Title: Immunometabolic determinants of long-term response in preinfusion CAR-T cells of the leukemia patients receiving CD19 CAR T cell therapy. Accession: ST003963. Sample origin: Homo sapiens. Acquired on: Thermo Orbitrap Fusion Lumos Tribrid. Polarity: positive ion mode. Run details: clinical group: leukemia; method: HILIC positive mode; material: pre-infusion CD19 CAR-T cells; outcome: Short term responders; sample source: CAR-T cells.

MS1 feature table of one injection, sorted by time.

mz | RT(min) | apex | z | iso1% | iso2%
121.064 | 1.73 | 2.1e5 | - | - | -
86.084 | 1.73 | 1.9e5 | - | - | -
148.087 | 1.73 | 1.8e5 | - | - | -
193.006 | 1.73 | 1.7e5 | - | - | -
178.109 | 1.73 | 1.6e5 | - | - | -
119.082 | 1.73 | 1.5e5 | - | - | -
84.056 | 1.73 | 1.5e5 | - | - | -
158.092 | 1.73 | 1.3e5 | - | - | -
134.071 | 1.73 | 1.2e5 | - | - | -
150.103 | 1.73 | 1.2e5 | - | - | -
167.081 | 1.73 | 1.1e5 | - | - | -
142.061 | 1.73 | 1.0e5 | - | - | -
127.075 | 1.73 | 9.9e4 | - | - | -
184.108 | 1.73 | 9.3e4 | - | - | -
348.202 | 1.75 | 1.2e5 | - | - | -
200.128 | 1.75 | 9.1e4 | - | - | -
320.207 | 1.75 | 1.1e5 | - | - | -
443.233 | 1.75 | 1.0e5 | - | - | -
124.052 | 1.76 | 6.6e5 | - | - | -
151.087 | 1.76 | 1.5e5 | - | - | -
113.107 | 1.77 | 9.1e5 | - | - | -
146.980 | 1.77 | 5.9e5 | - | - | -
269.100 | 1.77 | 2.5e5 | - | - | -
250.144 | 1.77 | 1.6e5 | - | - | -
179.107 | 1.77 | 1.6e5 | - | - | -
234.149 | 1.77 | 1.4e5 | - | - | -
209.154 | 1.77 | 1.3e5 | - | - | -
111.044 | 1.77 | 1.1e5 | - | - | -
295.191 | 1.77 | 1.1e5 | - | - | -
167.998 | 1.77 | 1.0e5 | - | - | -
265.143 | 1.77 | 1.0e5 | - | - | -
114.091 | 1.78 | 8.1e5 | - | - | -
186.113 | 1.79 | 1.2e5 | - | - | -
126.091 | 1.79 | 1.1e5 | - | - | -
111.080 | 1.80 | 2.2e5 | - | - | -
368.316 | 1.80 | 1.5e5 | - | - | -
151.112 | 1.80 | 1.1e5 | - | - | -
249.149 | 1.80 | 9.3e4 | - | - | -
316.321 | 1.80 | 9.0e4 | - | - | -
123.080 | 1.81 | 8.1e5 | - | - | -
253.143 | 1.81 | 1.0e5 | - | - | -
302.196 | 1.81 | 9.5e4 | - | - | -
113.071 | 1.82 | 7.6e5 | - | - | -
163.098 | 1.84 | 9.1e5 | - | - | -
138.091 | 1.84 | 8.4e5 | - | - | -
122.071 | 1.84 | 8.2e5 | - | - | -
95.060 | 1.84 | 6.9e5 | - | - | -
112.087 | 1.84 | 4.7e5 | - | - | -
151.098 | 1.84 | 4.2e5 | - | - | -
149.082 | 1.84 | 3.8e5 | - | - | -
136.087 | 1.84 | 3.8e5 | - | - | -
161.082 | 1.84 | 3.5e5 | - | - | -
126.103 | 1.84 | 3.3e5 | - | - | -
137.082 | 1.84 | 3.0e5 | - | - | -
96.068 | 1.84 | 2.1e5 | - | - | -
148.087 | 1.84 | 2.0e5 | - | - | -
86.084 | 1.84 | 2.0e5 | - | - | -
153.114 | 1.84 | 2.0e5 | - | - | -
175.098 | 1.84 | 1.9e5 | - | - | -
134.071 | 1.84 | 1.8e5 | - | - | -
178.109 | 1.84 | 1.8e5 | - | - | -
84.056 | 1.84 | 1.6e5 | - | - | -
182.093 | 1.84 | 1.5e5 | - | - | -
188.093 | 1.84 | 1.5e5 | - | - | -
154.097 | 1.84 | 1.4e5 | - | - | -
165.077 | 1.84 | 1.3e5 | - | - | -
183.088 | 1.84 | 1.3e5 | - | - | -
200.093 | 1.84 | 1.2e5 | - | - | -
108.056 | 1.84 | 1.2e5 | - | - | -
142.098 | 1.84 | 1.2e5 | - | - | -
103.050 | 1.84 | 1.1e5 | - | - | -
241.119 | 1.84 | 1.1e5 | - | - | -
176.106 | 1.84 | 1.0e5 | - | - | -
184.108 | 1.84 | 1.0e5 | - | - | -
231.135 | 1.84 | 1.0e5 | - | - | -
310.918 | 1.84 | 9.1e4 | - | - | -
152.082 | 1.84 | 9.1e4 | - | - | -
100.051 | 1.85 | 1.4e5 | - | - | -
675.543 | 1.85 | 1.2e5 | - | - | -
214.983 | 1.85 | 9.9e4 | - | - | -
269.175 | 1.85 | 9.5e4 | - | - | -
158.972 | 1.85 | 9.2e4 | - | - | -
285.170 | 1.85 | 9.2e4 | - | - | -
115.087 | 1.87 | 9.3e5 | - | - | -
214.988 | 1.87 | 1.2e5 | - | - | -
114.111 | 1.87 | 1.1e5 | - | - | -
294.207 | 1.87 | 1.1e5 | - | - | -
242.212 | 1.87 | 1.1e5 | - | - | -
208.097 | 1.87 | 9.6e4 | - | - | -
140.082 | 1.88 | 7.7e5 | - | - | -
168.102 | 1.88 | 1.2e5 | - | - | -
612.182 | 1.88 | 1.2e5 | - | - | -
126.136 | 1.88 | 1.2e5 | - | - | -
362.217 | 1.88 | 9.7e4 | - | - | -
171.101 | 1.88 | 9.4e4 | - | - | -
139.095 | 1.88 | 9.1e4 | - | - | -
348.202 | 1.88 | 1.0e5 | - | - | -
241.144 | 1.88 | 9.5e4 | - | - | -
374.217 | 1.88 | 9.2e4 | - | - | -
271.014 | 1.88 | 9.1e4 | - | - | -
664.457 | 1.89 | 1.2e5 | - | - | -
123.080 | 1.90 | 8.1e5 | - | - | -
228.160 | 1.90 | 1.4e5 | - | - | -
225.112 | 1.90 | 1.2e5 | - | - | -
197.117 | 1.90 | 1.0e5 | - | - | -
310.131 | 1.90 | 1.0e5 | - | - | -
269.138 | 1.90 | 9.8e4 | - | - | -
135.117 | 1.90 | 9.6e4 | - | - | -
113.035 | 1.90 | 9.4e4 | - | - | -
181.086 | 1.90 | 9.3e4 | - | - | -
114.091 | 1.91 | 8.5e5 | - | - | -
196.126 | 1.91 | 1.1e5 | - | - | -
207.159 | 1.91 | 1.1e5 | - | - | -
239.128 | 1.91 | 9.3e4 | - | - | -
75.093 | 1.92 | 9.2e4 | - | - | -
174.149 | 1.93 | 7.3e5 | - | - | -
288.290 | 1.93 | 2.0e5 | - | - | -
135.080 | 1.93 | 1.0e5 | - | - | -
398.964 | 1.93 | 9.0e4 | - | - | -
211.997 | 1.94 | 1.3e5 | - | - | -
114.091 | 1.95 | 8.6e5 | - | - | -
140.082 | 1.96 | 5.1e5 | - | - | -
84.064 | 1.96 | 1.3e5 | - | - | -
283.154 | 1.96 | 1.1e5 | - | - | -
155.974 | 1.97 | 1.1e5 | - | - | -
250.988 | 1.98 | 1.8e5 | - | - | -
438.379 | 1.98 | 1.1e5 | - | - | -
168.065 | 1.98 | 1.1e5 | - | - | -
196.144 | 1.99 | 2.6e5 | - | - | -
217.105 | 1.99 | 1.4e5 | - | - | -
175.152 | 1.99 | 9.3e4 | - | - | -
140.082 | 2.00 | 1.0e6 | - | - | -
122.071 | 2.00 | 7.9e5 | - | - | -
112.087 | 2.00 | 6.2e5 | - | - | -
136.087 | 2.00 | 5.4e5 | - | - | -
149.082 | 2.00 | 4.8e5 | - | - | -
151.098 | 2.00 | 4.3e5 | - | - | -
137.082 | 2.00 | 3.8e5 | - | - | -
190.109 | 2.00 | 3.5e5 | - | - | -
165.113 | 2.00 | 3.2e5 | - | - | -
161.082 | 2.00 | 3.0e5 | - | - | -
176.093 | 2.00 | 2.6e5 | - | - | -
103.087 | 2.00 | 2.3e5 | - | - | -
175.098 | 2.00 | 2.2e5 | - | - | -
167.093 | 2.00 | 2.0e5 | - | - | -
148.087 | 2.00 | 1.7e5 | - | - | -
84.056 | 2.00 | 1.7e5 | - | - | -
229.120 | 2.00 | 1.6e5 | - | - | -
96.068 | 2.00 | 1.6e5 | - | - | -
216.124 | 2.00 | 1.6e5 | - | - | -
184.108 | 2.00 | 1.5e5 | - | - | -
120.056 | 2.00 | 1.4e5 | - | - | -
90.055 | 2.00 | 1.4e5 | - | - | -
182.092 | 2.00 | 1.2e5 | - | - | -
223.119 | 2.00 | 1.1e5 | - | - | -
189.114 | 2.00 | 1.0e5 | - | - | -
237.149 | 2.00 | 1.0e5 | - | - | -
102.055 | 2.00 | 1.0e5 | - | - | -
262.130 | 2.00 | 1.0e5 | - | - | -
223.133 | 2.00 | 9.5e4 | - | - | -
121.076 | 2.00 | 9.4e4 | - | - | -
100.039 | 2.01 | 1.1e5 | - | - | -
300.290 | 2.01 | 1.0e5 | - | - | -
151.123 | 2.01 | 1.0e5 | - | - | -
388.254 | 2.01 | 9.7e4 | - | - | -
193.122 | 2.02 | 1.3e5 | - | - | -
402.988 | 2.02 | 1.2e5 | - | - | -
270.279 | 2.02 | 9.9e4 | - | - | -
75.055 | 2.02 | 9.7e4 | - | - | -
71.060 | 2.02 | 9.1e4 | - | - | -
142.123 | 2.03 | 1.2e5 | - | - | -
392.228 | 2.03 | 1.2e5 | - | - | -
204.124 | 2.04 | 1.8e5 | - | - | -
113.107 | 2.05 | 9.2e5 | - | - | -
126.103 | 2.05 | 5.2e5 | - | - | -
86.079 | 2.05 | 3.2e5 | - | - | -
76.039 | 2.05 | 3.1e5 | - | - | -
86.084 | 2.05 | 3.0e5 | - | - | -
119.082 | 2.05 | 2.9e5 | - | - | -
178.109 | 2.05 | 2.3e5 | - | - | -
158.092 | 2.05 | 2.1e5 | - | - | -
128.082 | 2.05 | 1.7e5 | - | - | -
165.077 | 2.05 | 1.5e5 | - | - | -
142.061 | 2.05 | 1.2e5 | - | - | -
269.175 | 2.05 | 9.7e4 | - | - | -
158.096 | 2.05 | 9.6e4 | - | - | -
310.131 | 2.05 | 9.4e4 | - | - | -
115.087 | 2.06 | 9.7e5 | 1 | 7 | -
125.082 | 2.07 | 1.2e5 | - | - | -
199.180 | 2.07 | 9.5e4 | - | - | -
392.246 | 2.07 | 9.0e4 | - | - | -
178.986 | 2.08 | 2.9e5 | - | - | -
122.101 | 2.09 | 1.3e5 | - | - | -
139.095 | 2.09 | 1.2e5 | - | - | -
269.138 | 2.09 | 9.6e4 | - | - | -
123.080 | 2.10 | 7.3e5 | - | - | -
214.144 | 2.10 | 4.9e5 | - | - | -
97.065 | 2.10 | 4.1e5 | - | - | -
211.133 | 2.10 | 1.3e5 | - | - | -
311.185 | 2.10 | 1.3e5 | - | - | -
